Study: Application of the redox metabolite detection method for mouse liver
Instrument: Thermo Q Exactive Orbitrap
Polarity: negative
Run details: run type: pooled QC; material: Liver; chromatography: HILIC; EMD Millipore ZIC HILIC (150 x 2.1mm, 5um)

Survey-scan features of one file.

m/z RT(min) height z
426.937 9.79 1.8e5 -
295.885 9.79 1.6e5 -
166.054 9.79 1.5e5 -
152.989 9.79 1.5e5 -
304.061 9.81 1.0e6 -
558.066 9.81 4.5e5 1
132.030 9.81 4.3e5 1
503.055 9.83 1.7e6 1
381.543 9.84 2.0e5 2
481.040 9.84 1.8e5 2
182.059 9.84 1.6e5 -
364.991 9.86 2.8e5 -
96.970 9.86 2.6e5 -
244.059 9.86 1.5e5 -
115.076 9.89 3.6e5 -
91.022 9.91 5.5e5 -
171.007 9.94 5.9e6 1
192.988 9.94 4.1e5 1
343.021 9.94 2.7e5 1
365.003 9.94 1.6e5 -
121.030 9.96 3.7e5 -
229.012 9.96 3.4e5 -
426.023 10.03 5.0e5 1
117.019 10.06 1.2e6 1
147.030 10.06 1.1e6 1
111.009 10.06 1.6e5 -
323.029 10.10 1.0e6 1
302.534 10.12 1.7e5 2
394.966 10.14 3.8e6 1
191.020 10.14 1.1e6 1
129.019 10.14 8.3e5 -
606.076 10.14 5.8e5 1
87.009 10.14 3.0e5 -
306.986 10.14 2.6e5 -
90.971 10.21 2.9e5 -
121.030 10.28 3.8e5 -
94.981 10.32 2.3e6 -
115.077 10.32 3.7e5 -
91.022 10.35 5.5e5 1
347.040 10.37 3.7e5 1
394.966 10.39 1.7e6 1
135.971 10.39 6.7e5 -
176.028 10.39 2.2e5 -
364.991 10.39 2.0e5 1
91.022 10.50 5.5e5 -
193.036 10.50 4.2e5 -
89.024 10.57 4.0e5 1
90.971 10.57 2.8e5 -
115.004 10.61 2.0e5 -
133.014 10.65 1.6e6 1
115.077 10.68 3.7e5 -
89.025 10.68 3.6e5 -
259.023 10.68 3.3e5 -
135.030 10.72 6.1e5 -
121.030 10.83 3.7e5 -
175.025 10.87 2.0e6 1
394.966 10.87 1.1e6 1
135.971 10.87 6.3e5 -
289.033 10.87 3.2e5 1
207.015 10.87 2.0e5 1
94.981 10.90 2.2e6 -
135.030 10.90 1.3e6 1
96.970 10.90 2.7e5 -
179.056 10.90 2.0e5 -
228.997 10.90 1.5e5 -
89.024 10.94 3.8e5 -
394.966 10.98 1.0e6 1
565.049 11.00 3.7e5 1
91.022 11.05 5.4e5 -
90.971 11.08 2.9e5 -
362.051 11.14 5.0e5 -
394.966 11.16 1.4e6 1
135.971 11.16 1.2e6 -
115.077 11.16 3.7e5 1
112.986 11.16 2.7e5 -
100.986 11.16 2.4e5 -
364.992 11.16 1.8e5 1
175.025 11.19 3.0e6 1
145.015 11.19 1.6e5 -
259.023 11.27 6.5e5 1
94.981 11.34 2.1e6 -
115.077 11.34 3.9e5 -
143.108 11.38 8.2e5 -
91.022 11.38 5.8e5 1
89.025 11.38 3.9e5 -
121.030 11.38 3.7e5 -
112.986 11.38 2.9e5 -
101.061 11.38 1.7e5 -
175.025 11.45 1.9e6 1
394.966 11.45 1.8e6 1
135.971 11.45 7.8e5 -
90.972 11.45 2.9e5 -
94.981 11.60 1.9e6 -
175.025 11.71 1.7e6 1
135.971 11.71 5.8e5 1
364.991 11.71 1.5e5 -
135.030 11.74 2.1e5 -
611.147 11.81 8.4e5 1
305.069 11.81 4.5e5 2
633.129 11.81 2.0e5 1
89.024 11.85 3.4e5 -
96.960 11.89 2.1e5 -
106.996 11.89 2.0e5 -
394.966 11.91 1.1e6 1
91.022 11.92 5.3e5 -
115.076 11.92 3.4e5 -
152.989 11.92 3.3e5 -
123.999 11.96 2.4e5 -
110.025 12.03 1.5e5 -
394.966 12.07 1.4e6 1
458.903 12.07 5.3e5 1
286.919 12.07 1.8e5 1
91.022 12.11 5.8e5 -
197.977 12.11 3.0e5 -
155.000 12.11 2.8e5 -
108.004 12.11 2.7e5 -
76.970 12.11 1.9e5 -
143.108 12.14 8.6e5 -
152.989 12.14 7.5e5 1
106.996 12.14 6.7e5 1
89.024 12.14 3.8e5 -
122.991 12.14 3.1e5 -
101.061 12.14 1.8e5 -
129.092 12.14 1.8e5 -
197.987 12.18 3.7e7 1
153.997 12.18 4.6e6 -
123.999 12.18 4.9e5 -
219.969 12.18 2.8e5 1
90.971 12.18 2.7e5 -
151.994 12.18 2.3e5 1
110.991 12.18 1.9e5 -
198.986 12.18 1.9e5 -
155.993 12.18 1.8e5 -
133.087 12.18 1.5e5 -
259.961 12.18 1.5e5 1
91.022 12.22 5.8e5 -
197.994 12.22 2.1e5 -
89.024 12.25 3.9e5 -
94.981 12.29 2.0e6 -
197.978 12.29 1.9e5 -
91.022 12.36 5.9e5 -
115.076 12.36 4.0e5 -
121.030 12.36 4.0e5 -
91.022 12.58 5.3e5 -
89.024 12.58 3.8e5 -
112.986 12.58 3.1e5 -
90.971 12.65 2.7e5 -
156.943 12.65 2.7e5 -
94.981 12.69 1.8e6 -
172.958 12.69 4.5e5 -
135.971 12.73 4.2e5 -
90.971 12.95 2.6e5 -
115.076 13.02 3.8e5 -
115.040 13.02 1.5e5 -
129.092 13.02 1.5e5 -
157.124 13.06 7.6e5 -
135.030 13.06 1.7e5 -
101.061 13.06 1.5e5 -
135.971 13.09 3.6e5 -
156.943 13.13 2.8e5 -
121.030 13.17 3.6e5 -
89.024 13.20 3.3e5 1
90.971 13.24 2.7e5 -
135.971 13.31 4.7e5 -
162.960 13.31 1.6e5 -
91.022 13.38 5.3e5 -
94.981 13.42 1.8e6 -
89.024 13.42 3.6e5 -
76.970 13.49 1.6e5 -
91.022 13.53 5.5e5 -
135.971 13.53 3.7e5 -
90.971 13.57 2.8e5 -
115.076 13.64 3.6e5 -
112.986 13.64 2.7e5 -
121.030 13.75 3.5e5 -
91.022 13.90 5.5e5 -
89.025 13.90 3.6e5 -
135.030 13.90 2.5e5 -
394.966 13.93 5.1e6 1
175.025 13.93 1.5e6 -
135.971 13.93 1.1e6 -
197.987 13.93 7.9e5 -
153.997 13.93 4.8e5 -
306.986 13.93 4.0e5 -
115.077 13.93 3.5e5 -
257.982 13.93 1.9e5 -
364.992 13.93 1.7e5 -
90.971 13.97 2.8e5 -
94.981 14.00 1.8e6 -
91.022 14.00 5.9e5 -
112.986 14.00 3.0e5 -
145.098 14.03 1.6e5 -
129.092 14.03 1.6e5 -
89.024 14.05 3.5e5 1
162.960 14.05 1.5e5 -
91.022 14.08 5.6e5 -
121.030 14.08 3.8e5 -
115.076 14.11 3.7e5 -
145.098 14.16 2.0e5 1
91.022 14.23 5.4e5 -
143.108 14.26 7.9e5 -
112.986 14.26 3.1e5 -
94.981 14.28 1.6e6 -
116.929 14.31 2.1e5 -
91.022 14.33 5.5e5 -
90.971 14.36 2.8e5 -
94.981 14.38 1.6e6 -
135.971 14.38 3.8e5 -
121.030 14.38 3.7e5 -
156.943 14.38 2.7e5 -
76.970 14.38 1.5e5 -
162.960 14.38 1.5e5 -
89.024 14.56 3.9e5 -
394.966 14.56 3.4e5 -
135.971 14.61 3.2e5 -
90.971 14.63 2.7e5 -
116.929 14.63 2.1e5 -
135.971 14.71 3.8e5 -
116.929 14.73 2.0e5 -
222.915 14.76 2.4e5 -
162.960 14.86 1.6e5 -
94.981 14.91 1.6e6 -
91.022 14.91 5.4e5 -
87.045 14.91 1.5e5 -
394.966 14.93 4.6e5 1
156.943 14.96 2.6e5 -
89.024 15.11 3.7e5 -
121.030 15.11 3.7e5 -
115.076 15.21 3.5e5 -
94.993 15.24 1.5e5 -
116.929 15.26 2.1e5 -
91.022 15.31 5.2e5 1
115.076 15.34 3.4e5 -
129.092 15.36 1.5e5 1
91.022 15.49 5.2e5 -
89.024 15.49 3.8e5 -
121.030 15.49 3.4e5 -
135.971 15.54 4.4e5 -
162.960 15.54 1.5e5 -
394.966 15.56 1.0e6 1
175.025 15.56 5.0e5 -
135.030 15.56 2.1e5 -
116.929 15.66 2.2e5 -
194.906 15.74 2.1e5 -
100.986 15.74 1.9e5 -
121.030 15.84 3.3e5 -
115.076 15.92 3.2e5 -
112.986 15.94 3.5e5 -
121.030 15.99 3.4e5 -
91.022 16.02 5.3e5 -
115.076 16.14 3.5e5 -
394.965 16.19 4.6e5 1
89.024 16.19 3.6e5 -
135.971 16.29 3.6e5 -
94.993 16.29 2.1e5 -
175.025 16.29 1.7e5 -
100.986 16.34 1.9e5 -
117.019 16.39 1.4e5 -
135.971 16.49 4.1e5 -
394.966 16.52 9.3e5 1
175.025 16.52 5.7e5 -
135.030 16.52 2.0e5 -
115.076 16.54 3.3e5 -
121.030 16.59 3.0e5 -
89.024 16.62 3.6e5 -
89.024 16.75 3.6e5 -
135.971 16.82 3.2e5 -
115.076 16.95 3.3e5 -
121.030 16.97 3.2e5 -
91.022 17.00 5.4e5 -
135.971 17.07 4.1e5 -
175.025 17.07 3.1e5 1
121.030 17.22 2.9e5 -
94.993 17.25 2.7e5 -
89.024 17.40 3.4e5 -
121.030 17.42 3.4e5 -
91.022 17.50 5.2e5 -
89.024 17.50 3.4e5 -
90.971 17.50 2.5e5 -
100.986 17.50 1.8e5 -
115.076 17.52 3.2e5 -
91.022 17.60 5.1e5 1
115.076 17.60 3.1e5 -
90.971 17.70 2.4e5 -
135.030 17.70 2.0e5 -
250.948 17.70 1.8e5 -
115.076 17.73 3.3e5 -
91.022 18.00 5.0e5 -
121.029 18.03 3.1e5 -
135.971 18.05 3.4e5 -
94.993 18.08 3.5e5 -
116.929 18.08 2.2e5 -
91.022 18.15 4.8e5 -
94.993 18.23 3.3e5 -
175.025 18.25 1.6e5 -
91.022 18.30 4.6e5 -
121.029 18.30 3.1e5 -
112.986 18.30 2.9e5 -
146.966 18.40 1.6e5 -
89.024 18.43 3.3e5 -
89.024 18.58 3.0e5 1
121.030 18.61 3.0e5 -
94.993 18.68 3.2e5 -
112.986 18.68 3.0e5 -
89.024 18.71 3.4e5 -
115.076 18.71 3.2e5 -
91.022 18.73 5.0e5 1
91.022 18.83 5.1e5 -
112.986 18.83 3.1e5 -
146.966 18.88 2.4e5 -
100.986 18.96 2.8e5 -
394.965 18.98 1.0e6 1
135.971 19.01 2.9e5 -
91.022 19.03 5.0e5 -
90.971 19.03 2.0e5 -
146.966 19.11 2.7e5 -
94.993 19.16 3.9e5 -
115.076 19.16 3.2e5 -
112.986 19.16 3.2e5 -
135.030 19.16 2.0e5 -
122.968 19.28 1.6e5 -
394.965 19.31 7.8e5 1
94.993 19.31 3.3e5 -
89.024 19.33 3.2e5 -
121.030 19.33 2.9e5 -
91.022 19.46 4.7e5 -
100.986 19.59 6.3e5 -
112.986 19.61 3.2e5 -
115.076 19.64 3.0e5 -
206.950 19.64 2.7e5 -
121.030 19.66 2.8e5 -
312.914 19.66 2.0e5 -
334.896 19.71 4.6e5 -
400.868 19.71 4.4e5 -
188.939 19.71 3.5e5 -
294.904 19.76 3.1e5 -
347.886 19.76 1.5e5 -
394.965 19.79 7.9e5 1
100.986 19.79 7.2e5 -
140.978 19.79 2.6e5 -
440.861 19.79 2.0e5 -
135.030 19.79 2.0e5 1
228.932 19.81 7.6e5 -
122.968 19.81 2.8e5 -
162.960 19.84 5.0e5 -
91.022 19.84 4.9e5 -
112.986 19.84 3.3e5 -
115.076 19.86 3.0e5 -
94.993 19.96 3.6e5 -
146.966 19.96 2.7e5 -
394.965 20.01 5.8e5 1
310.878 20.04 1.5e5 -
94.993 20.06 3.4e5 -
394.965 20.11 7.5e5 1
89.024 20.16 3.0e5 -
244.906 20.16 2.3e5 -
116.960 20.19 4.3e5 -
115.076 20.32 3.2e5 -
121.030 20.32 2.9e5 -
91.022 20.37 4.5e5 1
394.966 20.37 4.1e5 1
100.986 20.37 2.6e5 -
260.880 20.37 2.2e5 -
326.852 20.37 1.4e5 -
394.965 20.52 7.1e5 1
220.887 20.54 4.1e5 -
160.949 20.57 2.5e5 -
72.970 20.57 2.4e5 -
236.861 20.57 2.0e5 -
276.854 20.57 1.7e5 -
116.960 20.64 8.8e5 -
112.986 20.64 2.9e5 -
115.076 20.67 2.9e5 -
91.022 20.72 4.7e5 -
121.030 20.74 2.6e5 -
394.965 20.84 7.5e5 1
